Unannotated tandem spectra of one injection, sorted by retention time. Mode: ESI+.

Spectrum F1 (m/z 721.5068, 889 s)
181.1537 (7), 184.0150 (72), 185.0970 (15), 186.1972 (8), 326.1746 (10), 351.2573 (5), 387.1434 (5), 399.3162 (6), 437.2712 (9), 443.3627 (6), 461.3167 (6), 485.3470 (5), 517.1772 (7), 531.2827 (8), 563.3663 (9), 591.2585 (11), 592.6979 (6), 607.4695 (8), 619.6828 (8), 633.4333 (15), 637.4470 (8), 641.8777 (5), 643.9089 (7), 647.5975 (6), 649.4270 (6), 661.5306 (17), 662.4485 (100), 663.6543 (23), 675.8032 (9), 685.7082 (5), 687.5903 (8), 689.5199 (10), 701.7439 (5), 702.6262 (32), 703.5881 (84), 704.6523 (18)

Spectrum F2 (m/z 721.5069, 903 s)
184.1127 (7), 298.2642 (4), 311.2649 (4), 353.2129 (3), 385.2401 (4), 429.0729 (3), 465.2583 (5), 466.4663 (5), 467.3553 (10), 477.4231 (4), 529.3601 (4), 531.4515 (7), 538.4178 (6), 561.5826 (6), 591.3470 (5), 592.9175 (4), 597.6440 (4), 605.4852 (4), 623.3938 (5), 631.5082 (5), 633.4872 (9), 636.1258 (10), 637.0158 (6), 644.2571 (6), 645.4315 (5), 647.4163 (7), 662.3152 (100), 663.5225 (16), 664.9151 (4), 672.5930 (3), 675.5090 (4), 685.7472 (10), 689.3893 (3), 702.6667 (9), 703.5082 (44), 704.5108 (13)

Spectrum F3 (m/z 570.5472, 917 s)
121.0315 (4), 123.1212 (6), 124.9965 (2), 134.9677 (11), 137.0872 (5), 149.0154 (5), 151.0288 (4), 153.0134 (2), 158.1253 (3), 163.1147 (2), 169.0907 (2), 172.1715 (5), 177.0707 (2), 207.1840 (5), 225.1366 (37), 226.2535 (2), 254.2279 (18), 255.2367 (3), 271.2488 (7), 272.2208 (100), 273.1762 (4), 283.2457 (5), 328.3173 (15), 371.1493 (26), 478.4684 (2), 484.8069 (2), 493.4301 (2), 495.4619 (2), 496.4296 (14), 509.9720 (3), 512.4114 (7), 514.3451 (3), 527.4252 (4), 538.3809 (2), 552.3456 (12), 553.4515 (26)

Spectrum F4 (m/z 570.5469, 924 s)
120.9969 (4), 123.0693 (7), 125.0738 (3), 135.0365 (9), 137.0147 (7), 148.9889 (5), 151.1120 (4), 153.0512 (3), 158.0640 (4), 163.0845 (5), 172.0782 (3), 207.1385 (5), 225.0695 (52), 253.3026 (3), 254.1826 (23), 271.1863 (6), 272.1595 (100), 283.1721 (4), 328.1876 (15), 371.1754 (8), 496.4567 (11), 514.4214 (3), 552.2983 (4), 553.3099 (8)

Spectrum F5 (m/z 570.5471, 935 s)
121.0823 (3), 123.1302 (6), 125.1227 (2), 134.9921 (8), 137.0532 (5), 149.0234 (6), 151.0625 (4), 153.0758 (3), 158.1693 (3), 163.2037 (3), 165.0902 (2), 172.1864 (4), 225.1634 (47), 254.2738 (22), 272.3066 (100), 273.0726 (2), 328.3512 (14), 371.3026 (6), 458.1734 (2), 496.4977 (13), 514.2021 (16), 552.4226 (3), 553.4456 (5), 570.5504 (72)

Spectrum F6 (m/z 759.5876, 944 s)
184.0232 (77), 267.0581 (18), 281.1471 (33), 282.0995 (17), 283.1835 (10), 321.2727 (17), 377.1353 (16), 381.3999 (16), 387.2867 (14), 422.2649 (16), 471.2636 (18), 504.0723 (32), 505.1746 (14), 571.4323 (11), 572.5221 (13), 574.6944 (17), 587.5411 (17), 597.3544 (16), 629.2463 (16), 670.5859 (11), 671.5917 (18), 674.4894 (14), 685.3282 (22), 697.5020 (29), 699.3943 (47), 700.5675 (13), 701.5783 (22), 713.6482 (14), 715.4313 (17), 723.6425 (19), 724.5681 (11), 725.4827 (11), 727.4219 (37), 741.5991 (100), 742.5873 (38), 751.0455 (16)

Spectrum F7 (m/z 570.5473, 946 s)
120.9778 (4), 122.9860 (5), 125.0854 (2), 135.0084 (11), 136.9760 (4), 144.1614 (2), 148.9920 (6), 151.1277 (4), 152.9921 (2), 158.1037 (4), 163.0188 (2), 172.1162 (3), 207.0608 (4), 225.0863 (45), 254.1842 (20), 271.2463 (8), 272.2077 (100), 283.2813 (2), 328.2372 (14), 371.1416 (2), 496.4102 (12), 514.3139 (5), 553.3276 (2)

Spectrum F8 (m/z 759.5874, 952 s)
183.9451 (65), 281.0461 (16), 381.1264 (10), 497.2413 (9), 500.3078 (9), 502.5615 (14), 503.2434 (13), 504.0338 (21), 515.5839 (8), 524.3854 (10), 570.4980 (17), 574.4678 (11), 617.9117 (15), 618.8350 (33), 619.5051 (29), 621.4046 (25), 629.3318 (23), 638.0640 (9), 661.4579 (10), 671.4096 (14), 683.3342 (9), 685.4593 (11), 699.3987 (22), 700.3638 (100), 701.3301 (49), 715.2866 (15), 724.0071 (11), 725.1694 (20), 727.4678 (16), 729.3507 (15), 729.9902 (38), 740.0270 (10), 741.2938 (55), 742.3340 (39), 747.9266 (9), 749.2446 (13)

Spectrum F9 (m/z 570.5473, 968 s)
121.0688 (5), 123.0255 (7), 135.0474 (15), 136.9809 (6), 139.0166 (3), 144.1883 (4), 149.0778 (8), 157.0699 (3), 172.1418 (5), 207.1376 (5), 225.0791 (56), 227.2247 (3), 251.1316 (4), 254.2105 (12), 271.2816 (5), 272.2252 (100), 273.2148 (6), 283.3134 (3), 328.2402 (11), 371.1572 (37), 480.2387 (4), 483.2133 (4), 489.5513 (3), 493.9959 (5), 496.4698 (9), 507.5184 (3), 510.3891 (7), 511.2332 (7), 512.3002 (6), 514.5338 (6), 521.4481 (3), 535.3735 (4), 551.6383 (4), 552.4056 (18), 553.2905 (43), 561.8821 (5)

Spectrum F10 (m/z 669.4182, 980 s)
283.2194 (6), 285.3268 (5), 295.0951 (5), 303.2636 (5), 345.1721 (5), 370.2722 (7), 391.0862 (5), 397.1282 (6), 431.2653 (5), 433.2641 (6), 455.0334 (8), 457.4654 (10), 503.1550 (6), 521.2996 (6), 539.1004 (5), 544.4810 (29), 545.2749 (7), 555.1921 (7), 557.1653 (6), 564.4260 (6), 572.3984 (5), 581.2435 (13), 593.4120 (7), 609.4016 (17), 610.4821 (7), 611.3637 (100), 613.2481 (26), 623.3618 (11), 625.4551 (5), 633.4161 (5), 637.2515 (5), 640.1960 (5), 650.7797 (15), 651.5424 (42), 652.5683 (12), 660.4356 (15)

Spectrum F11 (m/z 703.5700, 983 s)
183.9834 (100), 184.9626 (31), 185.9738 (11), 684.5033 (6), 685.4817 (12)

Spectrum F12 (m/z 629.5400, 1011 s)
203.0724 (3), 204.1001 (2), 269.1636 (6), 270.1714 (6), 341.2686 (81), 342.2318 (100), 343.2129 (26), 344.1725 (2), 396.2076 (2)

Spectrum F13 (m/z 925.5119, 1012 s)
136.9313 (4), 262.9629 (5), 280.9734 (33), 298.9841 (14), 323.2261 (3), 340.9936 (2), 341.3055 (47), 343.1945 (100), 344.1978 (3), 355.0107 (3), 361.2741 (8), 399.2211 (17), 423.1613 (3), 459.2189 (17), 477.2290 (10), 479.1874 (16), 495.2401 (3), 515.2089 (2), 547.2340 (6), 565.2458 (3), 567.2031 (6), 585.2139 (4), 621.2715 (5), 639.2820 (9), 641.2405 (5), 659.2516 (9), 683.4935 (2), 781.4692 (12), 907.4999 (2), 925.5123 (44)

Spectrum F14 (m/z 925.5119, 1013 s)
280.9329 (5), 298.9539 (6), 341.2643 (25), 343.1832 (100), 361.2366 (3), 399.2493 (23), 459.2059 (12), 477.2559 (3), 479.1703 (47), 533.2169 (9), 547.1702 (10), 561.2719 (2), 565.2819 (4), 567.1467 (33), 581.1997 (2), 585.1697 (38), 603.3487 (9), 621.2275 (28), 623.4041 (3), 627.5552 (3), 639.2164 (7), 641.2133 (21), 659.2225 (9), 665.4532 (11), 683.4166 (25), 701.5325 (3), 763.4927 (9), 781.4349 (22), 907.4187 (17), 925.5195 (23)

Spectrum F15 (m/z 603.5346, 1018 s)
133.0038 (7), 135.0589 (10), 137.1179 (9), 145.0985 (3), 147.0151 (9), 149.0546 (12), 151.0521 (8), 161.0733 (7), 163.0669 (11), 165.0986 (5), 171.0703 (3), 175.0741 (12), 177.0948 (10), 179.1138 (4), 189.1457 (9), 191.1933 (5), 193.2269 (4), 203.1130 (4), 221.0959 (4), 235.1551 (4), 245.1880 (20), 247.2492 (5), 249.2395 (15), 263.2298 (76), 265.2626 (17), 267.2534 (29), 301.2687 (7), 319.2541 (86), 321.2602 (5), 335.2196 (3), 341.2732 (9), 511.4849 (5), 529.4901 (29), 547.4704 (10), 585.5770 (11), 603.5387 (100)

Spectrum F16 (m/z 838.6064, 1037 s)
184.0766 (3), 476.3798 (6), 478.3226 (2), 502.2970 (8), 524.4055 (5), 526.4787 (3), 528.4091 (2), 582.4346 (2), 584.3265 (4), 653.5670 (8), 655.6509 (2), 674.0699 (2), 685.7770 (8), 698.0980 (4), 743.9691 (2), 751.7217 (2), 753.6194 (8), 762.6529 (2), 776.8402 (2), 778.5008 (15), 779.5284 (12), 780.5432 (100), 791.4793 (3), 806.5229 (7), 820.5884 (8)

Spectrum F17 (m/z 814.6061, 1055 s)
95.0857 (3), 95.9198 (3), 104.1070 (6), 123.1169 (2), 124.9998 (9), 133.1010 (2), 163.0155 (7), 163.8684 (2), 180.9551 (2), 181.0256 (7), 184.0736 (100), 319.1971 (4), 374.0869 (3), 443.2553 (12), 458.2389 (3), 465.1058 (3), 489.4617 (3), 496.7154 (2), 502.3297 (93), 503.3341 (31), 504.3444 (15), 505.3507 (5), 524.3146 (15), 525.3142 (5), 526.2280 (3), 526.3306 (14), 527.3362 (5), 528.3334 (3), 586.4627 (2), 586.7598 (3), 599.5038 (8), 600.5097 (4), 762.4416 (4), 781.4738 (2), 785.4455 (4), 807.1473 (3)

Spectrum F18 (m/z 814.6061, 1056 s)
184.0727 (4), 502.3016 (22), 503.2684 (12), 504.3479 (5), 524.3271 (2), 526.1814 (2), 629.6040 (4), 672.6512 (7), 673.6503 (25), 674.3636 (8), 675.0688 (3), 754.4412 (4), 755.6260 (4), 756.5105 (100), 782.5009 (3), 796.6718 (4), 797.6139 (3)

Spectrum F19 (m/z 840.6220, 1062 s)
184.1298 (15), 227.1355 (5), 419.2286 (5), 455.1917 (5), 459.3229 (5), 469.2833 (5), 479.3060 (7), 502.3408 (21), 519.4249 (4), 529.2803 (5), 556.2491 (22), 558.3372 (11), 559.5729 (14), 560.3376 (21), 579.4307 (4), 584.4291 (7), 585.3055 (7), 629.0681 (4), 655.5610 (5), 656.5815 (4), 657.6171 (11), 686.6367 (4), 699.8502 (4), 755.3041 (4), 774.4322 (4), 780.5129 (16), 781.5020 (72), 782.5404 (100), 783.3739 (6), 789.1689 (4), 804.5732 (12), 805.4095 (6), 808.5544 (19), 821.9016 (5), 822.8030 (27), 823.6497 (16)

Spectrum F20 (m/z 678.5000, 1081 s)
95.0853 (4), 97.1010 (2), 109.1011 (3), 121.1010 (2), 123.1167 (2), 133.0860 (3), 135.1170 (2), 184.0733 (8), 209.1900 (4), 210.1938 (4), 253.2388 (2), 253.2461 (2), 254.2564 (2), 291.2312 (2), 535.4722 (11), 536.4756 (14), 537.4785 (100)

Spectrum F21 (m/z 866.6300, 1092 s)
526.2993 (2), 806.3904 (3), 807.4832 (23), 808.5091 (100), 828.4547 (27), 829.5259 (6), 837.6138 (2), 848.7480 (7), 849.9120 (3)

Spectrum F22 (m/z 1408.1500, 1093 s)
685.4766 (2), 686.5132 (3), 703.5490 (89), 704.4889 (100), 705.4642 (23), 717.5219 (3), 718.4972 (4), 886.5515 (49), 887.5255 (72), 888.5133 (20)

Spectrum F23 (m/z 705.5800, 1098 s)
184.0735 (100), 185.0771 (26), 186.0778 (11)

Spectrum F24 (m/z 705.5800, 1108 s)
124.9999 (2), 184.0736 (100), 185.0772 (27), 186.0779 (12)

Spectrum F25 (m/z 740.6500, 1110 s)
184.0253 (100), 184.9992 (25), 186.0031 (8), 462.6902 (2), 520.4926 (4), 555.6113 (4), 599.4456 (7), 710.7466 (48), 711.5618 (4), 722.6097 (15)

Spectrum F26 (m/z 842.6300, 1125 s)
184.0413 (3), 659.4844 (3), 783.4034 (38), 784.4351 (100), 804.4290 (52), 805.5091 (12), 810.4831 (3), 815.0388 (2), 824.5532 (3)

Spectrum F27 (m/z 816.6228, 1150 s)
184.0183 (68), 385.2490 (5), 478.3049 (3), 502.2819 (20), 503.3729 (12), 504.2684 (33), 505.3407 (19), 506.3437 (3), 515.6600 (6), 526.2772 (22), 527.3223 (7), 528.4030 (2), 533.8140 (2), 550.3521 (10), 601.6055 (2), 602.4140 (3), 626.5341 (4), 663.8721 (5), 664.6468 (4), 674.9923 (100), 676.0385 (15), 687.8802 (5), 757.5195 (3), 758.4799 (30), 784.4698 (18), 786.5505 (4), 799.5240 (2)

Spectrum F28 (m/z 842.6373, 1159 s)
184.0805 (2), 385.2957 (5), 502.3116 (5), 524.7751 (2), 526.4260 (4), 659.6658 (5), 701.4525 (5), 760.0037 (2), 774.5766 (2), 775.5610 (3), 776.6461 (3), 777.6963 (2), 782.8408 (11), 783.6113 (49), 784.5390 (100), 791.5800 (2), 792.6071 (3), 804.5602 (2), 810.5062 (14), 824.6082 (5), 830.5904 (3), 832.5223 (2)

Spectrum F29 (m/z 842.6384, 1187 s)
184.0204 (7), 387.2023 (4), 462.4002 (8), 464.3673 (4), 478.4708 (3), 479.2377 (3), 490.3474 (3), 500.3463 (3), 502.2814 (5), 504.3911 (6), 528.2604 (9), 657.3953 (6), 659.5469 (6), 701.4094 (14), 723.4996 (4), 757.6803 (4), 775.4005 (5), 782.4113 (18), 783.4401 (100), 784.5460 (81), 786.1299 (6), 788.6472 (9), 790.5272 (7), 792.5134 (4), 793.4907 (4), 795.4762 (3), 796.5919 (3), 806.6199 (7), 810.5079 (29), 812.8429 (8), 814.5109 (6), 819.6469 (4), 824.7137 (15), 826.0054 (6), 832.4919 (4), 838.6887 (5)

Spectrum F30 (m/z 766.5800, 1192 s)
184.0178 (38), 526.2982 (4), 625.4777 (100), 706.4750 (13), 707.4866 (6)

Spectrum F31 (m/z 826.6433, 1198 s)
184.0892 (16), 419.4054 (6), 462.3793 (13), 464.3687 (16), 490.3486 (17), 492.3922 (7), 504.6068 (11), 541.3561 (6), 585.6843 (6), 603.4629 (15), 611.5534 (6), 643.5742 (14), 684.1222 (20), 685.5820 (9), 741.7563 (7), 751.1168 (12), 763.5408 (12), 764.5423 (10), 766.7386 (21), 767.4796 (100), 768.5618 (88), 773.4867 (8), 780.6682 (7), 782.6566 (7), 791.6771 (10), 792.8474 (6), 794.5878 (14), 795.7319 (6), 796.6624 (15), 797.5085 (30), 798.4326 (6), 806.5902 (8), 808.1238 (16), 808.7969 (12), 809.5760 (8), 817.1188 (8)

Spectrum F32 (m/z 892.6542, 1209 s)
464.3434 (3), 490.2865 (28), 491.3781 (3), 554.4116 (2), 611.4844 (8), 612.5509 (2), 761.5518 (3), 832.5479 (5), 833.4518 (40), 834.5085 (100), 874.6988 (5)

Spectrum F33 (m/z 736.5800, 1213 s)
124.9999 (3), 184.0735 (100), 185.0771 (25), 186.0778 (10)

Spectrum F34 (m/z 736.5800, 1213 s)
183.9752 (100), 184.9898 (27), 185.9904 (11)

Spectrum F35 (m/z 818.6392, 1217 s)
183.9536 (48), 359.2526 (2), 478.2908 (8), 504.2938 (3), 506.2965 (3), 548.3383 (2), 552.1802 (3), 675.5618 (4), 676.8478 (7), 677.5551 (4), 689.7853 (11), 690.6765 (4), 758.4377 (7), 759.4836 (58), 760.5241 (100), 786.2292 (7), 800.6053 (3), 801.5887 (3)

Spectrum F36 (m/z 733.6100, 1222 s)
124.9999 (2), 184.0735 (100), 185.0773 (25), 186.0778 (11)

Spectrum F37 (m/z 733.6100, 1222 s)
184.0363 (100), 185.0275 (34), 186.1348 (14), 715.6183 (18)

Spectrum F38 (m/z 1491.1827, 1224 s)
731.5494 (58), 745.5100 (4), 760.5560 (82), 774.5494 (9), 943.5757 (100)

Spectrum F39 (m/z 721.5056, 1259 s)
154.8601 (4), 184.1189 (43), 242.0432 (6), 282.1883 (8), 283.0389 (9), 354.4386 (10), 384.4556 (3), 403.2749 (4), 425.1520 (13), 435.2681 (8), 441.3553 (5), 457.3627 (5), 506.3049 (7), 532.6288 (15), 535.3369 (11), 537.4963 (5), 563.6439 (4), 578.5228 (14), 579.6578 (39), 580.6775 (77), 593.7062 (8), 597.5128 (41), 619.9578 (7), 645.6613 (10), 647.4344 (9), 661.4332 (32), 662.7834 (7), 663.4272 (42), 665.5080 (20), 668.7689 (9), 682.4841 (6), 686.6510 (11), 689.5827 (6), 693.6971 (14), 703.5231 (100), 704.6455 (37)

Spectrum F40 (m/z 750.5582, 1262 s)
91.0537 (2), 93.0694 (3), 95.0855 (5), 105.0699 (3), 107.0853 (3), 109.1012 (4), 119.0861 (4), 121.1008 (3), 133.1009 (3), 146.9820 (76), 147.9856 (3), 184.0736 (45), 185.0768 (8), 186.0775 (3), 266.2859 (2), 359.2580 (4), 361.2734 (7), 387.2903 (11), 390.2757 (3), 439.2027 (4), 466.2388 (3), 495.2657 (62), 551.3292 (100), 603.5378 (8), 604.5389 (17), 607.3920 (58), 625.5180 (10), 626.5203 (28), 663.4554 (10)

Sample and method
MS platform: LTQ Velos ETD
Preparation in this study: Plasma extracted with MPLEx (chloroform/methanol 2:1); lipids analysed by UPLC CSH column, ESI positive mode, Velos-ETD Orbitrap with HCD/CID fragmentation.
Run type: pooled QC
Method: LC-MS/MS lipidomics, positive mode
Title: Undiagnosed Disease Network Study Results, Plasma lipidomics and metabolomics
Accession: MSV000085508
